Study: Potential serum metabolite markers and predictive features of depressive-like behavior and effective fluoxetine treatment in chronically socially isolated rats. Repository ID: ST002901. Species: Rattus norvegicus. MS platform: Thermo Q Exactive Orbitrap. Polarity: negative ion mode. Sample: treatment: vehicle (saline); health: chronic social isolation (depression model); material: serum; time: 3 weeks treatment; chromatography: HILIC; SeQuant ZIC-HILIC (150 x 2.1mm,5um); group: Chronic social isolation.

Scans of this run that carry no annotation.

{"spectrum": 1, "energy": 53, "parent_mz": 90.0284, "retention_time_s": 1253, "peakList": [[51.3056,5],[73.0390,6],[78.8617,6],[90.0285,100]]}

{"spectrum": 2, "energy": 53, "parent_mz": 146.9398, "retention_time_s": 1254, "peakList": [[61.9883,100],[89.0251,6],[102.9501,6],[118.9675,9],[120.0075,4]]}

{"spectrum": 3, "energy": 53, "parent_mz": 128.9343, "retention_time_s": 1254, "peakList": [[53.9246,37],[60.0595,39],[81.0506,55],[84.9437,100]]}

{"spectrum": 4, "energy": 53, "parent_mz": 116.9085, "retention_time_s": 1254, "peakList": [[56.4830,35],[57.2369,42],[71.0504,56],[99.9267,100],[100.6568,39]]}

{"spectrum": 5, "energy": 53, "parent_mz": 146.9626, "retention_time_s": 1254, "peakList": [[54.9834,4],[61.9883,100],[90.9722,8],[91.9740,4],[102.9498,6],[118.9678,5],[125.9204,4],[128.9566,4]]}

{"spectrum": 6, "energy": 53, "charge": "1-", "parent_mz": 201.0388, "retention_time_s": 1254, "peakList": [[50.1444,15],[54.1696,21],[89.0250,100],[157.7508,22]]}

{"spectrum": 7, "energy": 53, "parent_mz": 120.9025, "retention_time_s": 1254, "peakList": [[59.4417,92],[61.1498,83],[110.6757,100]]}

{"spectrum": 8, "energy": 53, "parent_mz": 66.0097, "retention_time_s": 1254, "peakList": [[50.6996,8],[53.1095,9],[61.0991,10],[66.0097,100]]}

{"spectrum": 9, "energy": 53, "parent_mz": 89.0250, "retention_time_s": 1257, "peakList": [[71.0141,3],[87.0092,2],[89.0251,100]]}

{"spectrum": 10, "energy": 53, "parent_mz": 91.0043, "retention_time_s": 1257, "peakList": [[56.6902,87],[58.5692,77],[59.9942,75],[67.8967,100],[73.1551,84]]}

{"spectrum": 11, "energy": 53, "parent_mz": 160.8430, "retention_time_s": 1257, "peakList": [[59.0138,12],[62.0704,11],[85.0303,13],[160.8436,100]]}

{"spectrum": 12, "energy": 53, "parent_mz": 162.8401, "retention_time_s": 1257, "peakList": [[50.1087,13],[83.6323,15],[148.0363,15],[162.8401,100]]}

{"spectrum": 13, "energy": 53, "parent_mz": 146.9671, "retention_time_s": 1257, "peakList": [[58.9586,5],[61.9882,100],[84.9992,5],[89.0251,9],[118.9674,9],[141.8597,5]]}

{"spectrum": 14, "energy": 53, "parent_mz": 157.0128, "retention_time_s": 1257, "peakList": [[51.9108,16],[65.0970,18],[87.9507,18],[89.0251,100]]}

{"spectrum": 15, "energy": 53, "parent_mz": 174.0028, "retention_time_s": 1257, "peakList": [[51.1417,8],[54.6025,6],[61.9883,100],[69.7376,7],[81.2455,8],[86.6918,7],[89.0976,8],[163.4670,7],[168.0339,9]]}

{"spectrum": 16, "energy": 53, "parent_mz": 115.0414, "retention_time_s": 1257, "peakList": [[51.9507,98],[53.8747,72],[64.6935,100],[69.0738,85],[75.4236,87],[78.9868,86],[84.2784,89],[90.4278,83],[94.4958,99]]}

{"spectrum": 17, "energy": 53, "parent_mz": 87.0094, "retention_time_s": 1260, "peakList": [[59.4499,25],[80.2787,26],[87.0093,100]]}

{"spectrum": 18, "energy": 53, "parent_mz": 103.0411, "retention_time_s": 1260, "peakList": [[51.9878,22],[57.0344,48],[59.0136,100],[73.0297,70],[103.0411,68]]}

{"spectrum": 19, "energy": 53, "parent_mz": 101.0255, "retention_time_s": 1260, "peakList": [[50.3468,72],[50.7854,78],[53.5596,77],[57.4532,82],[69.1352,87],[72.3165,87],[79.3786,100],[96.6822,91]]}

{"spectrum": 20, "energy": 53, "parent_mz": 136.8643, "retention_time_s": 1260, "peakList": [[51.6732,15],[52.1623,18],[54.8355,17],[58.8791,15],[89.5690,19],[93.0354,94],[136.8644,100]]}

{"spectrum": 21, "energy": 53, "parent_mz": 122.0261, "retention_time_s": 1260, "peakList": [[61.9882,100],[80.8722,36],[94.0309,41],[122.0263,98]]}

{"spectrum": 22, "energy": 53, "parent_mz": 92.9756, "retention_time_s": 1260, "peakList": [[59.0357,76],[65.0145,100],[68.5167,78]]}

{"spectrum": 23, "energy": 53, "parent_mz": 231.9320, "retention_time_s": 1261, "peakList": [[70.0528,68],[91.9762,100],[103.7192,76],[107.2811,84],[111.2400,68],[113.2348,84],[116.3730,77],[117.3583,77],[123.1412,69],[148.2277,77]]}

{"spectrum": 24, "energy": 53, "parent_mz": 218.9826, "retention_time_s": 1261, "peakList": [[55.0381,89],[69.9205,100],[80.0685,77],[186.9647,88]]}

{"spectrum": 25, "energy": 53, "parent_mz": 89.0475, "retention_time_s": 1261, "peakList": [[71.0139,100],[87.0095,64]]}

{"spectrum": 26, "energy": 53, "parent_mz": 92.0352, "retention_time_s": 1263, "peakList": [[68.8799,5],[86.7825,5],[92.0353,100]]}

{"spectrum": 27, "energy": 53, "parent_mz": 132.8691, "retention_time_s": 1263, "peakList": [[51.4138,6],[59.6507,8],[70.6609,6],[88.2650,9],[132.8692,100]]}

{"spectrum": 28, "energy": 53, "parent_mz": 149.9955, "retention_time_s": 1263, "peakList": [[58.9541,63],[65.0854,65],[67.0152,70],[149.9959,100]]}

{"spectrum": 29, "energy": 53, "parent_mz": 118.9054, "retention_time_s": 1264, "peakList": [[54.9105,85],[65.1088,84],[73.2947,94],[75.5378,94],[83.1062,99],[89.1361,100]]}

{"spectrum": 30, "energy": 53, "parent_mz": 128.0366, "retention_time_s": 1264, "peakList": [[56.9751,38],[90.8842,42],[99.0477,60],[128.0368,100]]}

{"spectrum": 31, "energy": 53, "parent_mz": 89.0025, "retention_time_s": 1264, "peakList": [[71.0139,100],[87.0094,63]]}

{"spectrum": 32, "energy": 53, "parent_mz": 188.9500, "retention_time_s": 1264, "peakList": [[59.6995,77],[66.5060,82],[78.0851,93],[99.1040,100],[100.0588,86],[129.2970,95],[161.6653,95]]}

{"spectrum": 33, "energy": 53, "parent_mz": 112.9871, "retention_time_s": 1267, "peakList": [[56.9722,3],[68.9958,100],[91.6812,4],[112.9872,5]]}

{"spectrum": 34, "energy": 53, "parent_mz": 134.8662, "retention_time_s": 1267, "peakList": [[53.4529,7],[54.3318,6],[56.5335,6],[61.0904,7],[89.0252,9],[134.8666,100]]}

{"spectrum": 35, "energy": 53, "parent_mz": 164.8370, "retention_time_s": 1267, "peakList": [[79.0961,47],[86.0690,47],[149.8080,67],[164.8377,100]]}

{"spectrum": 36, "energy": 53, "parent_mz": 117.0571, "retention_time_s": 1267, "peakList": [[71.0501,42],[73.0297,63],[81.0640,46],[99.9270,100],[117.0570,45]]}

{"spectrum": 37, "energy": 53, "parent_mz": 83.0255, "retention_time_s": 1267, "peakList": [[56.4015,50],[57.2953,45],[73.6548,53],[79.3825,49],[83.0256,100]]}

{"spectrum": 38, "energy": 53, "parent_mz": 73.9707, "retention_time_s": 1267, "peakList": [[62.4263,96],[63.3746,100],[66.8767,99]]}

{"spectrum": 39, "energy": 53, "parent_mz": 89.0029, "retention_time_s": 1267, "peakList": [[71.0139,100],[72.9933,18],[87.0093,56]]}

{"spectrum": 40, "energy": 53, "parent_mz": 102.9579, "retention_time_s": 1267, "peakList": [[59.0137,100],[62.4799,20],[73.0297,71]]}

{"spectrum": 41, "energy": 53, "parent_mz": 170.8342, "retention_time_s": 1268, "peakList": [[84.9907,94],[91.3698,83],[145.9305,100]]}

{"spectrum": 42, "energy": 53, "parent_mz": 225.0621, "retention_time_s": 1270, "peakList": [[58.7964,83],[60.5681,82],[64.7471,80],[73.2268,92],[97.7254,97],[159.1519,100],[162.7996,99]]}

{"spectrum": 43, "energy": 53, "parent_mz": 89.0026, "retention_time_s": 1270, "peakList": [[71.0139,100],[87.0095,68]]}

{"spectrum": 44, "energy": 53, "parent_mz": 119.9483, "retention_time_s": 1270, "peakList": [[54.5035,12],[55.1244,12],[61.9883,100],[71.4110,12]]}

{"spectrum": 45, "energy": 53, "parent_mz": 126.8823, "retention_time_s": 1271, "peakList": [[50.9112,18],[54.9604,20],[82.9466,100],[83.9999,21],[115.1132,25]]}

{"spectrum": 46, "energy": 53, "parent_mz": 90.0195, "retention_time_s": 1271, "peakList": [[61.3936,87],[61.5403,96],[80.6229,100]]}

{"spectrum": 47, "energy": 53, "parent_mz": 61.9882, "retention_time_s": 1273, "peakList": [[61.9883,100]]}

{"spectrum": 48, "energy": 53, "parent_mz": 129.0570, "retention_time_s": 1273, "peakList": [[84.9438,100]]}

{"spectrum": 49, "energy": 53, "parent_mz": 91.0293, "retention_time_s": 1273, "peakList": [[51.2281,33],[69.7102,37],[81.3796,35],[91.0294,100]]}

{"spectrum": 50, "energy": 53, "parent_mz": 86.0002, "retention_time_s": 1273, "peakList": [[51.0597,37],[62.0319,38],[69.9067,44],[79.9348,53],[86.0001,100]]}

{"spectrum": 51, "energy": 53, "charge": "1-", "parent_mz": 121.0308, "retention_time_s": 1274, "peakList": [[55.6599,12],[62.1106,14],[66.5315,12],[67.4052,12],[84.0115,14],[91.7305,14],[96.6746,14],[98.2836,17],[99.2820,13],[108.4835,14],[121.0307,100]]}
